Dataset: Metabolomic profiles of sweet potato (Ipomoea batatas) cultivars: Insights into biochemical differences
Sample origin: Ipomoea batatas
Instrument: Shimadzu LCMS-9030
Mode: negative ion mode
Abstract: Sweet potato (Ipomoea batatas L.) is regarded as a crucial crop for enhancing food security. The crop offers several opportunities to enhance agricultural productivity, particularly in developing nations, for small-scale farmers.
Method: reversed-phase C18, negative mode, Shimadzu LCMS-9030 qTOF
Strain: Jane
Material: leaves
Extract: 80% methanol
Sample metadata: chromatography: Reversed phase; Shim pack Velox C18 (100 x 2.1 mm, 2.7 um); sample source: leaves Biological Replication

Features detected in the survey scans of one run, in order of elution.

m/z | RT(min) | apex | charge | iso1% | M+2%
115.9203 | 8.14 | 3.8e3 | - | - | -
447.4189 | 8.14 | 2.2e3 | - | - | -
541.1956 | 8.14 | 1.1e3 | - | - | -
422.0171 | 8.14 | 1.9e3 | - | - | -
575.1709 | 8.15 | 1.4e3 | - | - | -
448.3630 | 8.15 | 2.5e3 | - | - | -
557.2122 | 8.16 | 2.8e3 | - | - | -
491.2338 | 8.16 | 1.5e3 | - | - | -
422.7068 | 8.16 | 1.3e3 | - | - | -
100.9332 | 8.17 | 3.1e3 | - | - | -
447.4857 | 8.17 | 2.0e3 | - | - | -
447.6268 | 8.17 | 1.3e3 | - | - | -
932.5796 | 8.17 | 1.2e3 | - | - | -
448.3813 | 8.17 | 2.9e3 | - | - | -
659.2592 | 8.17 | 2.5e3 | - | - | -
593.2698 | 8.17 | 2.0e3 | - | - | -
613.2449 | 8.17 | 1.2e3 | - | - | -
423.3490 | 8.18 | 1.3e3 | - | - | -
447.3778 | 8.18 | 2.8e3 | - | - | -
423.5194 | 8.19 | 1.4e3 | - | - | -
447.4990 | 8.19 | 1.4e3 | - | - | -
421.3803 | 8.20 | 4.5e3 | - | - | -
447.8406 | 8.20 | 1.2e3 | - | - | -
422.0405 | 8.20 | 1.2e3 | - | - | -
541.3180 | 8.20 | 3.2e3 | 1 | 33 | -
423.4634 | 8.20 | 1.7e3 | - | - | -
424.3786 | 8.20 | 3.4e3 | - | - | -
422.3340 | 8.20 | 1.5e3 | - | - | -
423.9104 | 8.20 | 1.5e3 | - | - | -
423.9346 | 8.20 | 1.4e3 | - | - | -
421.8750 | 8.21 | 2.8e3 | - | - | -
421.4606 | 8.21 | 2.6e3 | - | - | -
421.8031 | 8.21 | 1.9e3 | - | - | -
447.4694 | 8.21 | 1.8e3 | - | - | -
447.3543 | 8.21 | 1.4e3 | - | - | -
423.6336 | 8.21 | 1.6e3 | - | - | -
622.2772 | 8.21 | 1.2e3 | - | - | -
447.3876 | 8.22 | 4.5e3 | - | - | -
424.0954 | 8.22 | 2.0e3 | - | - | -
421.7375 | 8.22 | 1.5e3 | - | - | -
893.4946 | 8.23 | 3.3e3 | - | - | -
421.5420 | 8.23 | 1.8e3 | - | - | -
423.1809 | 8.23 | 1.5e3 | - | - | -
421.9413 | 8.23 | 1.5e3 | - | - | -
423.8666 | 8.23 | 1.3e3 | - | - | -
621.2730 | 8.23 | 2.3e3 | - | - | -
894.4986 | 8.24 | 1.6e3 | - | - | -
423.8995 | 8.24 | 2.7e3 | - | - | -
421.3330 | 8.24 | 1.5e3 | - | - | -
422.1379 | 8.24 | 1.4e3 | - | - | -
421.4761 | 8.24 | 2.4e3 | 3 | 55 | -
424.0461 | 8.24 | 1.9e3 | - | - | -
522.2334 | 8.24 | 1.3e3 | - | - | -
424.4313 | 8.25 | 1.4e3 | - | - | -
544.1507 | 8.25 | 1.1e3 | - | - | -
424.4084 | 8.26 | 3.1e3 | - | - | -
542.1515 | 8.26 | 2.2e3 | - | - | -
423.8814 | 8.26 | 2.0e3 | 3 | 90 | -
424.7801 | 8.26 | 1.9e3 | - | - | -
421.8407 | 8.26 | 1.4e3 | 3 | 90 | -
423.6866 | 8.26 | 3.3e3 | 3 | 83 | -
424.6076 | 8.26 | 2.6e3 | - | - | -
424.8130 | 8.26 | 2.2e3 | - | - | -
256.2369 | 8.26 | 1.6e3 | - | - | -
424.7243 | 8.26 | 2.5e3 | - | - | -
424.5297 | 8.26 | 1.8e3 | - | - | -
424.1393 | 8.26 | 1.8e3 | - | - | -
425.0064 | 8.26 | 1.4e3 | - | - | -
423.9684 | 8.27 | 3.1e3 | 1 | 46 | 25
423.8530 | 8.27 | 2.0e3 | - | - | -
424.3342 | 8.27 | 1.4e3 | - | - | -
421.3597 | 8.27 | 4.5e3 | - | - | -
423.7375 | 8.27 | 4.3e3 | - | - | -
423.6581 | 8.27 | 3.0e3 | - | - | -
424.6996 | 8.27 | 2.8e3 | 3 | 53 | -
421.4451 | 8.27 | 1.6e3 | - | - | -
423.8333 | 8.27 | 3.9e3 | 3 | 74 | -
423.7142 | 8.27 | 3.5e3 | - | - | -
421.3834 | 8.27 | 2.7e3 | - | - | -
423.5830 | 8.28 | 3.2e3 | - | - | -
424.8425 | 8.28 | 1.6e3 | - | - | -
423.9990 | 8.28 | 1.6e3 | - | - | -
447.3906 | 8.28 | 1.4e3 | - | - | -
425.5397 | 8.28 | 1.2e3 | - | - | -
421.7738 | 8.28 | 1.1e3 | - | - | -
424.5814 | 8.28 | 2.7e3 | - | - | -
424.6774 | 8.28 | 2.4e3 | 1 | 40 | -
424.5539 | 8.28 | 2.1e3 | - | - | -
421.3688 | 8.29 | 3.7e3 | - | - | -
423.7619 | 8.29 | 2.5e3 | - | - | -
521.2297 | 8.29 | 4.3e3 | - | - | -
423.6113 | 8.29 | 3.0e3 | - | - | -
481.2115 | 8.29 | 2.9e3 | 1 | 29 | -
424.3602 | 8.29 | 2.8e3 | - | - | -
424.4787 | 8.29 | 2.4e3 | - | - | -
424.7517 | 8.29 | 2.3e3 | 3 | 47 | -
424.1931 | 8.29 | 2.1e3 | - | - | -
423.7883 | 8.29 | 3.4e3 | 3 | 45 | -
424.9440 | 8.29 | 1.6e3 | - | - | -
424.8686 | 8.29 | 1.3e3 | 3 | 98 | -
422.3249 | 8.29 | 1.2e3 | - | - | -
425.6206 | 8.30 | 1.3e3 | - | - | -
424.6272 | 8.30 | 2.3e3 | - | - | -
637.2681 | 8.30 | 1.8e3 | - | - | -
849.5188 | 8.30 | 1.7e3 | - | - | -
493.2460 | 8.30 | 1.4e3 | - | - | -
421.5687 | 8.30 | 1.2e3 | - | - | -
577.1861 | 8.30 | 2.5e3 | - | - | -
424.6516 | 8.30 | 2.1e3 | - | - | -
508.2296 | 8.30 | 1.4e3 | - | - | -
937.4829 | 8.30 | 1.4e3 | - | - | -
425.5054 | 8.30 | 1.4e3 | - | - | -
525.1797 | 8.31 | 3.0e3 | 1 | 31 | -
424.5047 | 8.31 | 2.3e3 | - | - | -
424.4290 | 8.31 | 1.5e3 | - | - | -
425.5928 | 8.31 | 1.4e3 | - | - | -
423.9199 | 8.31 | 3.2e3 | - | - | -
564.1779 | 8.31 | 1.6e3 | - | - | -
422.3823 | 8.31 | 1.3e3 | - | - | -
423.8079 | 8.31 | 2.3e3 | - | - | -
710.4861 | 8.31 | 1.1e3 | - | - | -
423.8758 | 8.32 | 3.4e3 | - | - | -
424.4538 | 8.32 | 1.2e3 | - | - | -
473.2679 | 8.32 | 2.9e3 | - | - | -
423.8817 | 8.32 | 1.8e3 | - | - | -
424.0641 | 8.33 | 1.6e3 | - | - | -
423.5485 | 8.33 | 3.5e3 | 2 | 54 | -
815.5007 | 8.33 | 2.2e3 | - | - | -
423.8704 | 8.34 | 2.2e3 | - | - | -
423.5184 | 8.34 | 2.1e3 | - | - | -
424.8963 | 8.34 | 1.3e3 | - | - | -
425.5116 | 8.34 | 1.3e3 | - | - | -
423.4899 | 8.35 | 2.2e3 | - | - | -
429.3009 | 8.35 | 1.4e3 | - | - | -
543.2112 | 8.35 | 2.3e3 | - | - | -
425.1142 | 8.35 | 1.5e3 | - | - | -
709.4820 | 8.36 | 2.2e3 | - | - | -
421.3678 | 8.36 | 2.2e3 | - | - | -
483.2090 | 8.37 | 1.1e3 | - | - | -
423.9977 | 8.37 | 1.5e3 | - | - | -
816.5040 | 8.38 | 1.1e3 | - | - | -
559.2278 | 8.38 | 4.4e3 | 1 | 29 | -
423.5542 | 8.38 | 2.2e3 | - | - | -
756.5104 | 8.38 | 1.8e3 | - | - | -
627.2152 | 8.38 | 1.6e3 | - | - | -
421.3530 | 8.39 | 2.6e3 | - | - | -
563.1705 | 8.39 | 1.7e3 | - | - | -
423.8822 | 8.39 | 2.0e3 | - | - | -
421.3776 | 8.39 | 1.3e3 | - | - | -
461.2681 | 8.40 | 2.0e3 | - | - | -
423.2030 | 8.41 | 1.4e3 | - | - | -
423.8213 | 8.41 | 2.2e3 | - | - | -
256.1789 | 8.41 | 1.2e3 | - | - | -
424.1903 | 8.41 | 1.5e3 | - | - | -
583.3170 | 8.42 | 1.8e3 | - | - | -
707.4674 | 8.42 | 1.4e3 | - | - | -
423.5870 | 8.43 | 2.2e3 | - | - | -
437.2672 | 8.43 | 1.3e3 | - | - | -
423.8384 | 8.43 | 1.2e3 | - | - | -
423.6255 | 8.43 | 1.9e3 | - | - | -
788.5824 | 8.43 | 1.5e3 | - | - | -
423.8965 | 8.44 | 1.4e3 | - | - | -
424.0289 | 8.44 | 1.1e3 | - | - | -
424.3509 | 8.45 | 1.2e3 | - | - | -
256.1748 | 8.45 | 1.2e3 | - | - | -
740.5699 | 8.45 | 3.5e3 | 1 | 54 | -
423.6039 | 8.45 | 2.1e3 | - | - | -
787.5788 | 8.46 | 4.5e3 | - | - | -
424.1931 | 8.47 | 1.6e3 | - | - | -
423.5350 | 8.47 | 1.4e3 | - | - | -
423.4441 | 8.47 | 1.2e3 | - | - | -
423.6136 | 8.47 | 1.5e3 | - | - | -
778.5465 | 8.47 | 3.1e3 | 1 | 42 | -
423.4741 | 8.47 | 2.7e3 | - | - | -
371.3175 | 8.47 | 1.3e3 | - | - | -
777.5501 | 8.48 | 2.9e3 | - | - | -
423.8462 | 8.48 | 1.8e3 | - | - | -
423.5196 | 8.48 | 1.1e3 | - | - | -
874.5274 | 8.48 | 2.6e3 | - | - | -
424.1347 | 8.48 | 1.3e3 | - | - | -
409.3121 | 8.49 | 2.2e3 | - | - | -
423.6014 | 8.49 | 1.2e3 | 3 | 78 | -
435.2522 | 8.49 | 3.8e3 | - | - | -
423.6827 | 8.49 | 2.3e3 | - | - | -
423.8685 | 8.49 | 1.3e3 | - | - | -
424.3977 | 8.49 | 1.3e3 | - | - | -
321.2110 | 8.49 | 1.1e3 | - | - | -
423.6315 | 8.51 | 1.2e3 | - | - | -
423.7468 | 8.52 | 1.3e3 | - | - | -
423.6887 | 8.52 | 1.5e3 | - | - | -
424.3671 | 8.53 | 1.4e3 | - | - | -
450.3883 | 8.54 | 2.8e3 | - | - | -
424.3998 | 8.54 | 1.3e3 | - | - | -
423.5988 | 8.54 | 1.1e3 | - | - | -
423.4522 | 8.54 | 1.1e3 | - | - | -
549.1939 | 8.55 | 3.5e3 | - | - | -
895.5110 | 8.56 | 2.1e3 | 1 | 53 | -
452.2772 | 8.56 | 1.6e3 | - | - | -
550.1964 | 8.56 | 1.4e3 | - | - | -
449.7400 | 8.57 | 1.2e3 | 3 | 96 | -
449.8510 | 8.57 | 1.1e3 | - | - | -
449.5586 | 8.57 | 1.6e3 | - | - | -
603.2021 | 8.57 | 1.1e3 | - | - | -
281.1834 | 8.57 | 3.8e3 | - | - | -
423.3764 | 8.57 | 3.2e3 | - | - | -
281.2486 | 8.57 | 1.9e3 | 1 | 26 | -
653.2310 | 8.57 | 1.2e3 | - | - | -
450.4038 | 8.58 | 2.0e3 | - | - | -
547.2455 | 8.58 | 1.3e3 | - | - | -
585.2436 | 8.58 | 2.7e3 | 1 | 34 | -
921.5258 | 8.58 | 1.2e3 | - | - | -
651.4585 | 8.58 | 2.3e3 | - | - | -
402.1641 | 8.58 | 2.1e3 | - | - | -
384.1929 | 8.59 | 3.1e3 | 1 | 28 | -
423.4809 | 8.59 | 1.3e3 | - | - | -
650.4595 | 8.59 | 3.4e3 | - | - | -
449.3959 | 8.59 | 3.3e3 | - | - | -
507.2262 | 8.59 | 1.8e3 | - | - | -
412.1927 | 8.60 | 2.2e3 | - | - | -
144.9231 | 8.60 | 1.6e3 | - | - | -
130.9438 | 8.60 | 2.0e3 | - | - | -
449.5206 | 8.60 | 1.3e3 | - | - | -
431.1962 | 8.61 | 2.2e3 | - | - | -
470.1984 | 8.61 | 1.9e3 | 1 | 34 | -
255.1803 | 8.62 | 1.5e3 | - | - | -
423.3611 | 8.63 | 1.4e3 | - | - | -
132.9231 | 8.63 | 1.1e3 | - | - | -
449.6376 | 8.64 | 1.2e3 | - | - | -
449.6616 | 8.64 | 1.1e3 | - | - | -
736.4939 | 8.66 | 3.7e3 | - | - | -
450.4039 | 8.71 | 1.8e3 | - | - | -
450.3861 | 8.72 | 1.5e3 | - | - | -
737.4969 | 8.73 | 1.8e3 | - | - | -
964.3950 | 8.73 | 3.8e3 | - | - | -
766.5266 | 8.74 | 1.1e3 | - | - | -
962.3974 | 8.74 | 2.9e3 | - | - | -
281.1782 | 8.74 | 1.5e3 | - | - | -
962.3974 | 8.75 | 2.9e3 | - | - | -
968.3905 | 8.75 | 1.6e3 | - | - | -
998.3736 | 8.75 | 1.6e3 | - | - | -
966.3930 | 8.75 | 2.8e3 | - | - | -
281.1827 | 8.75 | 1.5e3 | - | - | -
960.3985 | 8.76 | 1.6e3 | - | - | -
515.3543 | 8.79 | 1.7e3 | 1 | 36 | -
738.5063 | 8.79 | 1.1e3 | - | - | -
411.2910 | 8.86 | 1.4e3 | - | - | -
821.5438 | 8.89 | 1.8e3 | - | - | -
341.3061 | 8.90 | 1.4e3 | - | - | -
193.0505 | 8.92 | 2.3e3 | - | - | -
437.2680 | 8.93 | 2.4e3 | 1 | 33 | -
605.2780 | 8.95 | 4.0e3 | 1 | 41 | -
516.2824 | 8.97 | 1.5e3 | - | - | -
476.2868 | 8.99 | 2.7e3 | 1 | 35 | -
531.2422 | 9.02 | 1.2e3 | 1 | 52 | -
433.3238 | 9.04 | 1.2e3 | - | - | -
535.3866 | 9.10 | 4.4e3 | - | - | -
461.3282 | 9.11 | 1.2e3 | - | - | -
661.2772 | 9.11 | 4.1e3 | - | - | -
842.6377 | 9.16 | 1.4e3 | - | - | -
842.6385 | 9.20 | 1.3e3 | - | - | -
457.3331 | 9.21 | 3.9e3 | 1 | 40 | -
536.3892 | 9.29 | 2.0e3 | - | - | -
611.3925 | 9.31 | 1.1e3 | - | - | -
609.3946 | 9.33 | 2.4e3 | - | - | -
684.4707 | 9.33 | 2.8e3 | - | - | -
387.2910 | 9.37 | 1.9e3 | - | - | -
662.2807 | 9.39 | 1.5e3 | - | - | -
961.6126 | 9.43 | 1.3e3 | 1 | 66 | -
685.4760 | 9.44 | 1.3e3 | - | - | -
465.3049 | 9.44 | 1.4e3 | - | - | -
832.5080 | 9.46 | 3.3e3 | - | - | -
710.5226 | 9.50 | 1.8e3 | 1 | 55 | -
756.5283 | 9.51 | 4.4e3 | 1 | 48 | -
710.5226 | 9.52 | 1.8e3 | - | - | -
842.4745 | 9.52 | 1.8e3 | 1 | 69 | -
746.4999 | 9.52 | 2.3e3 | 1 | 50 | 52
413.3064 | 9.56 | 2.7e3 | 1 | 35 | -
597.3939 | 9.56 | 2.7e3 | - | - | -
979.5655 | 9.57 | 1.6e3 | - | - | -
608.4261 | 9.58 | 2.8e3 | - | - | -
609.3945 | 9.59 | 1.3e3 | - | - | -
620.4254 | 9.61 | 1.6e3 | - | - | -
458.3755 | 9.63 | 1.5e3 | - | - | -
457.3725 | 9.64 | 4.0e3 | - | - | -
776.5544 | 9.74 | 1.7e3 | 1 | 48 | -
833.5166 | 9.75 | 2.1e3 | - | - | -
730.5491 | 9.75 | 1.2e3 | - | - | -
766.5256 | 9.84 | 1.4e3 | - | - | -
112.9852 | 9.92 | 1.3e3 | - | - | -
478.3027 | 9.93 | 1.7e3 | - | - | -
787.6158 | 9.98 | 1.7e3 | - | - | -
832.6175 | 9.99 | 4.3e3 | - | - | -
797.5437 | 9.99 | 2.9e3 | 1 | 55 | -
824.5887 | 9.99 | 1.7e3 | - | - | -
786.6120 | 9.99 | 2.6e3 | - | - | -
918.5636 | 10.00 | 2.5e3 | 1 | 73 | -
833.6208 | 10.00 | 2.3e3 | - | - | -
822.5887 | 10.02 | 3.0e3 | 1 | 57 | -
613.4085 | 10.04 | 3.7e3 | 1 | 39 | -
612.4130 | 10.04 | 3.3e3 | - | - | -
623.4449 | 10.04 | 1.8e3 | - | - | -
549.4020 | 10.05 | 1.7e3 | - | - | -
675.3589 | 10.08 | 1.1e3 | - | - | -
981.7980 | 10.15 | 1.2e3 | - | - | -
937.5832 | 10.16 | 1.3e3 | - | - | -
982.7565 | 10.16 | 1.6e3 | - | - | -
981.7969 | 10.18 | 1.2e3 | 1 | 86 | -
621.3066 | 10.20 | 1.4e3 | 1 | 57 | 62
586.3319 | 10.21 | 3.2e3 | 1 | 61 | -
311.2018 | 10.22 | 1.6e3 | - | - | -
434.3493 | 10.25 | 1.3e3 | - | - | -
815.6467 | 10.27 | 3.5e3 | - | - | -
853.6223 | 10.27 | 1.6e3 | - | - | -
433.3459 | 10.28 | 3.5e3 | - | - | -
446.3771 | 10.28 | 3.4e3 | 1 | 36 | -
852.6199 | 10.29 | 3.7e3 | - | - | -
928.6369 | 10.30 | 1.3e3 | - | - | -
816.6498 | 10.30 | 1.3e3 | - | - | -
832.5016 | 10.32 | 1.5e3 | - | - | -
809.5397 | 10.34 | 1.6e3 | - | - | -
846.4946 | 10.34 | 4.5e3 | - | - | -
812.4640 | 10.34 | 2.4e3 | 1 | 61 | -
776.5377 | 10.34 | 1.4e3 | - | - | -
811.5188 | 10.35 | 1.6e3 | - | - | -
842.4962 | 10.35 | 1.6e3 | - | - | -
775.5346 | 10.35 | 2.8e3 | - | - | -
847.4967 | 10.35 | 1.4e3 | - | - | -
816.5024 | 10.35 | 1.3e3 | - | - | -
810.5162 | 10.36 | 3.3e3 | - | - | -
862.6554 | 10.36 | 2.0e3 | - | - | -
808.5364 | 10.36 | 2.9e3 | - | - | -
830.4746 | 10.37 | 2.5e3 | - | - | -
759.6739 | 10.39 | 1.2e3 | - | - | -
759.7148 | 10.39 | 1.6e3 | - | - | -
748.6803 | 10.40 | 1.6e3 | - | - | -
832.5030 | 10.41 | 1.2e3 | - | - | -
759.7010 | 10.42 | 1.5e3 | - | - | -
758.7285 | 10.44 | 1.9e3 | - | - | -
712.6840 | 10.44 | 1.3e3 | - | - | -
758.7086 | 10.45 | 3.4e3 | 1 | 34 | -
758.6902 | 10.45 | 1.8e3 | 1 | 66 | -
832.4999 | 10.45 | 1.2e3 | - | - | -
712.7100 | 10.47 | 1.3e3 | - | - | -
832.4859 | 10.50 | 1.2e3 | - | - | -
818.5121 | 10.52 | 1.2e3 | - | - | -
817.5115 | 10.53 | 1.6e3 | - | - | -
831.4804 | 10.54 | 1.5e3 | - | - | -
831.4971 | 10.55 | 1.7e3 | - | - | -
809.4996 | 10.58 | 1.2e3 | - | - | -
820.5315 | 10.59 | 2.1e3 | - | - | -
819.5279 | 10.62 | 3.8e3 | - | - | -
789.5174 | 10.73 | 1.2e3 | - | - | -
710.4863 | 10.73 | 2.9e3 | 1 | 33 | -
987.6287 | 10.80 | 1.6e3 | - | - | -
383.3535 | 10.91 | 1.4e3 | - | - | -
785.5625 | 10.93 | 1.3e3 | - | - | -
738.5537 | 10.93 | 1.2e3 | - | - | -
774.5308 | 10.94 | 1.1e3 | - | - | -
784.5600 | 10.95 | 2.2e3 | - | - | -
819.5286 | 10.99 | 1.8e3 | 1 | 52 | -
760.5589 | 11.06 | 1.3e3 | - | - | -
984.6012 | 11.06 | 1.3e3 | - | - | -
742.5493 | 11.07 | 1.8e3 | - | - | -
983.5971 | 11.08 | 1.9e3 | - | - | -
441.3379 | 11.10 | 1.1e3 | - | - | -
134.8942 | 11.28 | 1.7e3 | - | - | -
174.9559 | 11.43 | 2.8e3 | - | - | -
168.8360 | 11.48 | 1.1e3 | - | - | -
170.8330 | 11.49 | 1.4e3 | - | - | -
172.8306 | 11.51 | 1.3e3 | - | - | -
162.8388 | 11.55 | 1.6e3 | - | - | -
160.8418 | 11.58 | 1.5e3 | - | - | -
338.8733 | 11.59 | 1.2e3 | - | - | -
338.8693 | 11.63 | 1.5e3 | - | - | -
170.8707 | 11.67 | 1.3e3 | - | - | -
320.8862 | 11.67 | 1.9e3 | - | - | -
132.8675 | 11.68 | 1.4e3 | - | - | -
338.8722 | 11.69 | 2.2e3 | - | - | -
180.8994 | 11.69 | 2.7e3 | - | - | -
221.9468 | 11.69 | 1.6e3 | - | - | -
219.0510 | 11.70 | 1.3e3 | - | - | -
352.8542 | 11.72 | 1.3e3 | - | - | -
335.8626 | 11.72 | 1.3e3 | - | - | -
470.8265 | 11.72 | 1.5e3 | - | - | -
134.8650 | 11.73 | 1.7e3 | - | - | -
316.8018 | 11.74 | 1.3e3 | - | - | -
196.8873 | 11.74 | 2.1e3 | - | - | -
306.8681 | 11.75 | 1.5e3 | - | - | -
338.8679 | 11.75 | 3.0e3 | - | - | -
258.9159 | 11.76 | 2.1e3 | - | - | -
102.9483 | 11.76 | 1.4e3 | - | - | -
312.8521 | 11.77 | 1.6e3 | - | - | -
376.8513 | 11.77 | 1.5e3 | - | - | -
472.8340 | 11.77 | 1.4e3 | - | - | -
484.8032 | 11.77 | 1.6e3 | - | - | -
476.7766 | 11.77 | 1.4e3 | - | - | -
322.8798 | 11.77 | 2.8e3 | - | - | -
414.7549 | 11.78 | 1.3e3 | - | - | -
492.7717 | 11.78 | 1.6e3 | - | - | -
396.7888 | 11.79 | 1.6e3 | - | - | -
